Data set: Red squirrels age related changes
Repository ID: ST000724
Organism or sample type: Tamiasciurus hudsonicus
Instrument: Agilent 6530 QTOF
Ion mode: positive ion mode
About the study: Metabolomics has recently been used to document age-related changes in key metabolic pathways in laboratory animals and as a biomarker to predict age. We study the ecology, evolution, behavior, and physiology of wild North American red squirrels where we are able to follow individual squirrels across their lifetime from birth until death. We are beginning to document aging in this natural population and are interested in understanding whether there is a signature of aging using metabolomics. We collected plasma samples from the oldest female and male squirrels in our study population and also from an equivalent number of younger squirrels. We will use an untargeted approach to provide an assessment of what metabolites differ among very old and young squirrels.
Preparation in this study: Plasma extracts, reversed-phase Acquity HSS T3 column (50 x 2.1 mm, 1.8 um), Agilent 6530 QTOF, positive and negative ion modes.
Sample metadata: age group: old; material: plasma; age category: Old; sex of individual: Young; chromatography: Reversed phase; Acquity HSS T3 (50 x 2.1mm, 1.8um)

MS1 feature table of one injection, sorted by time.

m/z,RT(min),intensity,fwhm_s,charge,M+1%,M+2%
392.308,21.95,2.6e3,3,-,-,-
431.311,21.96,8.2e3,3,1,27,-
453.302,21.96,5.5e3,7,-,-,-
455.294,21.96,4.3e3,5,-,-,-
345.240,21.96,4.0e3,5,-,-,-
343.225,21.96,3.8e3,5,-,-,-
582.375,21.96,3.1e3,4,-,-,-
440.242,21.97,1.1e4,3,-,-,-
457.293,21.97,1.0e4,5,1,32,23
298.248,21.97,8.7e3,3,-,-,-
335.203,21.97,6.8e3,3,-,-,-
295.225,21.97,6.4e3,7,-,-,-
418.262,21.97,6.0e3,4,-,-,-
158.998,21.97,4.5e3,15,-,-,-
182.983,21.97,4.4e3,14,-,-,-
489.318,21.97,4.2e3,5,-,-,-
443.299,21.97,3.4e3,7,-,-,-
311.245,21.97,3.1e3,3,-,-,-
349.240,21.97,2.8e3,4,-,-,-
228.231,21.97,2.5e3,3,-,-,-
168.098,21.97,2.5e3,4,-,-,-
317.209,21.98,1.2e4,3,1,25,-
99.969,21.98,9.1e3,14,-,-,-
116.986,21.98,6.2e3,13,-,-,-
315.231,21.98,6.0e3,6,-,-,-
435.305,21.98,4.5e3,4,-,-,-
395.275,21.98,3.8e3,2,-,-,-
475.309,21.98,3.5e3,6,-,-,-
451.302,21.98,2.9e3,6,-,-,-
283.229,21.98,7.4e3,2,-,-,-
142.986,21.98,3.4e3,5,-,-,-
325.222,21.98,2.6e3,6,-,-,-
600.281,21.99,7.3e3,5,1,37,-
604.294,22.00,7.6e3,4,1,51,22
287.133,22.00,5.5e3,4,-,-,-
271.659,22.00,3.6e3,4,2,48,-
992.617,22.00,2.6e3,3,-,-,-
798.978,22.01,1.5e4,3,2,96,-
801.986,22.01,1.4e4,3,2,98,-
548.300,22.01,1.3e4,3,2,57,-
